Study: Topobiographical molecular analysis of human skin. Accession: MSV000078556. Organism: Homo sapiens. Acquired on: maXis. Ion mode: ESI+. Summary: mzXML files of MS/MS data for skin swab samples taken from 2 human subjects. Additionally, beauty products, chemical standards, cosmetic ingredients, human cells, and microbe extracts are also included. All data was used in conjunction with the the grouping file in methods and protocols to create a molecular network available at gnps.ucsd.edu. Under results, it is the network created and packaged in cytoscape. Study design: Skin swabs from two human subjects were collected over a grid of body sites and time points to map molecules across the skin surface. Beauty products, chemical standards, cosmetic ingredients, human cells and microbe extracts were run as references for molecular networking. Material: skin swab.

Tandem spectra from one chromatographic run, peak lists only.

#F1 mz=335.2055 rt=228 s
major: m/z 105.032 149.061 150.061 151.068 229.072 281.067 291.177 304.067 331.216 333.099

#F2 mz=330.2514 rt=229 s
major: m/z 149.061 295.188
minor: m/z 104.986 105.032 149.095 150.059 209.119 275.168 296.192 298.085

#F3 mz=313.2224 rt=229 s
major: m/z 105.034 149.059 209.118
minor: m/z 119.091 125.096 135.078 171.122 173.096 259.113 266.174

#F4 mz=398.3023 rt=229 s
major: m/z 103.074 147.102 148.105 191.126 225.110
minor: m/z 161.115 185.118 235.154 297.186 339.112

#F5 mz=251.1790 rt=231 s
major: m/z 105.036 149.136 166.090 179.149 217.128 249.146
minor: m/z 123.041 127.106 148.077 165.995

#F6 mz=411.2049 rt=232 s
major: m/z 217.084
minor: m/z 105.033 125.095 144.059 218.083 223.076 224.087 291.112 351.139 409.206

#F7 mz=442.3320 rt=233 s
major: m/z 103.073 117.092 147.100 162.061 191.124 231.127 303.090 367.223 379.178 410.128

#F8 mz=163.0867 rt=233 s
major: m/z 105.033 106.038
minor: m/z 89.100 94.018 103.055 128.050 137.052 145.001 149.064 152.077

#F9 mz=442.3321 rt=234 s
major: m/z 103.075 147.100 161.113 440.296
minor: m/z 91.061 119.088 125.063 245.109 323.661 363.151

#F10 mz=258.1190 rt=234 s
major: m/z 105.032 163.076 164.078 239.128 240.131
minor: m/z 159.135 160.990 165.079 207.143 212.202

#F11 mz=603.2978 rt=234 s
major: m/z 365.137
minor: m/z 261.113 262.119 263.109 289.146 295.085 364.186 366.140 387.139 507.322

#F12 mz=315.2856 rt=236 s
major: m/z 105.033 149.060 212.201
minor: m/z 97.107 150.062 155.147 189.132 213.206 223.110 229.078

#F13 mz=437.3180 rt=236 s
major: m/z 133.105 166.090 209.087 209.148 221.078 227.121 259.122 426.693 435.241 435.270

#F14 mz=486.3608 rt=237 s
major: m/z 98.039 103.076 147.101 175.130 191.128 238.087 261.107 385.238 425.273
minor: m/z 201.160

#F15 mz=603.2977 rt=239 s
major: m/z 365.136
minor: m/z 253.111 261.108 262.112 263.108 366.142 367.141 375.185 391.901 482.194

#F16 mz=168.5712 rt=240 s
major: m/z 99.044 101.025 105.035 111.044 111.080 115.040 125.098 135.081 166.054
minor: m/z 166.880

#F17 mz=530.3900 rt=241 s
major: m/z 103.075 143.059 147.100 171.098 191.130 293.167 295.178 408.121 473.290 491.653

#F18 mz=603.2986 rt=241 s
major: m/z 365.135 366.139 601.247
minor: m/z 261.110 320.012 348.409 354.938 365.190 367.137 527.301

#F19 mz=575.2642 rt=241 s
major: m/z 261.109 337.104 338.106
minor: m/z 111.042 173.086 217.106 245.142 301.058 345.154 389.175

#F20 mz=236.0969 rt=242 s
major: m/z 105.033 163.076
minor: m/z 111.045 117.091 123.045 141.022 145.017 155.068 163.026 166.998

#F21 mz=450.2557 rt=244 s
major: m/z 433.207
minor: m/z 105.035 111.046 127.075 155.071 217.100 236.081 239.130 434.207 435.217

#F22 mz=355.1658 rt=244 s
major: m/z 236.082 258.102
minor: m/z 145.020 154.062 163.072 234.813 237.078 238.068 259.102 353.191

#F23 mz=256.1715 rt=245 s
major: m/z 163.076
minor: m/z 105.034 112.993 116.997 117.093 164.079 178.999 197.010 197.083 239.126

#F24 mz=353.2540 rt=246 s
major: m/z 289.113 322.117
minor: m/z 100.992 112.991 145.018 181.059 236.084 245.087 300.104 351.212

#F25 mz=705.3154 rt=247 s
major: m/z 251.080 273.065
minor: m/z 105.068 145.017 163.026 252.081 255.055 291.075 361.115 365.137

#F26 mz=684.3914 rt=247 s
major: m/z 111.044 155.070 173.080 217.107 323.170 353.231 433.207 434.210 649.307 667.317

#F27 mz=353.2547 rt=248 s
major: m/z 112.050 236.082 258.096 273.061 289.115 322.115 351.212
minor: m/z 167.140 169.039 335.220

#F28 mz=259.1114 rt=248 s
major: m/z 163.078 164.075 165.082
minor: m/z 81.096 99.082 125.983 146.001 163.047 197.086 227.156

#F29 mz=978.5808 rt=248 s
major: m/z 195.076 213.086 231.097 326.169 457.266 813.433 814.443
minor: m/z 280.167 316.187 344.182

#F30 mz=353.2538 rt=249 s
major: m/z 105.068 135.115 194.091 195.098 204.112 229.990 236.078 241.298 251.081 351.211

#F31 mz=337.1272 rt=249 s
major: m/z 110.066 115.053 215.157 231.135 246.094 248.085 253.193 277.137 279.157 335.185

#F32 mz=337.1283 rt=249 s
major: m/z 143.094 152.099 154.096 240.120 251.056 279.154 300.230 320.204 321.182 335.173

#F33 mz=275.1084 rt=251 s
major: m/z 95.087 105.067 119.086 121.100 123.079 134.077 171.142 181.119 209.116 217.074

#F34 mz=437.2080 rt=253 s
major: m/z 235.136 377.157 378.160
minor: m/z 105.071 117.068 131.085 142.079 175.115 295.153 435.265

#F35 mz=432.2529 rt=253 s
major: m/z 235.133 236.137 295.154
minor: m/z 105.069 141.072 175.120 289.006 293.201 375.212 386.292

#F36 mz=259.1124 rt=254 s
major: m/z 118.093 125.090 137.055 160.994 163.074 164.079 165.082 204.104 209.068 239.092

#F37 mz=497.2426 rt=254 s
major: m/z 259.092 261.109 263.149
minor: m/z 155.066 260.098 262.115 264.152 417.209 494.211 495.260

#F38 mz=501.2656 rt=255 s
major: m/z 261.109
minor: m/z 159.038 199.081 215.172 219.116 262.117 263.114 291.157 465.316 481.291

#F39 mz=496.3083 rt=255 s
major: m/z 155.070 157.084 201.114 217.108 261.108 263.149 417.208 433.210 479.249 494.213

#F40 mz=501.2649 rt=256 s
major: m/z 261.110
minor: m/z 210.110 260.102 262.112 267.154 337.105 363.064 467.241 483.006 498.265

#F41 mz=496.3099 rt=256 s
major: m/z 261.110 263.149 433.209
minor: m/z 157.084 201.112 241.094 257.116 262.114 417.200 479.254

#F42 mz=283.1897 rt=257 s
major: m/z 107.049
minor: m/z 108.052 144.057 147.081 163.126 175.115 189.125 190.133 205.122 265.158

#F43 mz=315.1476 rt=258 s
major: m/z 105.035 149.060
minor: m/z 95.085 100.969 150.064 163.108 215.995 219.101 277.211 298.205

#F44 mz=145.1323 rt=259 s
major: m/z 101.958 103.075 104.012 104.077 109.103 115.074 117.091 127.112 127.133 140.028

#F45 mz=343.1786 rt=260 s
major: m/z 105.034 163.076
minor: m/z 103.059 106.037 164.080 205.085 211.195 282.151 291.194 293.204

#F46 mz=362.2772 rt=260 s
major: m/z 105.033 163.074 164.080
minor: m/z 137.097 153.091 201.079 229.084 237.104 291.102 345.196

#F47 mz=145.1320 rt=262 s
major: m/z 103.075 115.077 117.089
minor: m/z 102.045 104.008 104.080 109.098 122.019 125.096 143.080

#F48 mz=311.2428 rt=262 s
major: m/z 293.214
minor: m/z 107.050 119.084 139.113 155.104 195.139 265.094 275.197 277.216 294.215

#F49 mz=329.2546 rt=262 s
major: m/z 139.114 149.060 155.105 157.123 293.211 311.222
minor: m/z 193.122 275.199 277.212 294.216

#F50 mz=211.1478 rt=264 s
major: m/z 105.033 149.059 193.123
minor: m/z 105.069 106.034 129.070 157.104 165.128 175.111 194.127

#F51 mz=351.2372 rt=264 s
major: m/z 109.030 171.085 175.114 179.107 181.077 203.020 262.169 264.117 315.200 349.200

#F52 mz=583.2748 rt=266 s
major: m/z 123.088 154.077 261.102 284.129 347.244 379.224 423.225 523.211 580.331 581.334

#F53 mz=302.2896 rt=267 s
major: m/z 266.248
minor: m/z 99.086 179.128 200.200 216.045 236.239 249.223 263.142 267.251 284.260

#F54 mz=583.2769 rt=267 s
major: m/z 91.052 110.070 133.085 146.093 158.101 219.142 365.133 373.168 580.363 581.365

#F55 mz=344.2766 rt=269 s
major: m/z 105.034 163.076 226.216
minor: m/z 104.990 164.078 208.140 227.218 291.190 292.196 327.229

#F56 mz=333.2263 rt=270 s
major: m/z 149.059
minor: m/z 105.032 106.036 135.009 150.063 151.066 211.099 225.048 296.227 311.187

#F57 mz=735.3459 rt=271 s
major: m/z 105.037 159.085 179.091 289.178 323.246 336.156 378.992 404.922 714.302 715.320

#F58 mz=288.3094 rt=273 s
major: m/z 106.086
minor: m/z 107.087 109.071 113.060 125.097 199.862 201.109 233.149 236.140 251.100

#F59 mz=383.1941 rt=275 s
major: m/z 105.074 133.098 141.052 153.064 175.116 244.092 268.031 278.135 323.143 324.155

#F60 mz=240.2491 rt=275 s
major: m/z 105.033 163.075
minor: m/z 123.088 164.077 165.128 168.071 171.093 183.104 184.018 206.160
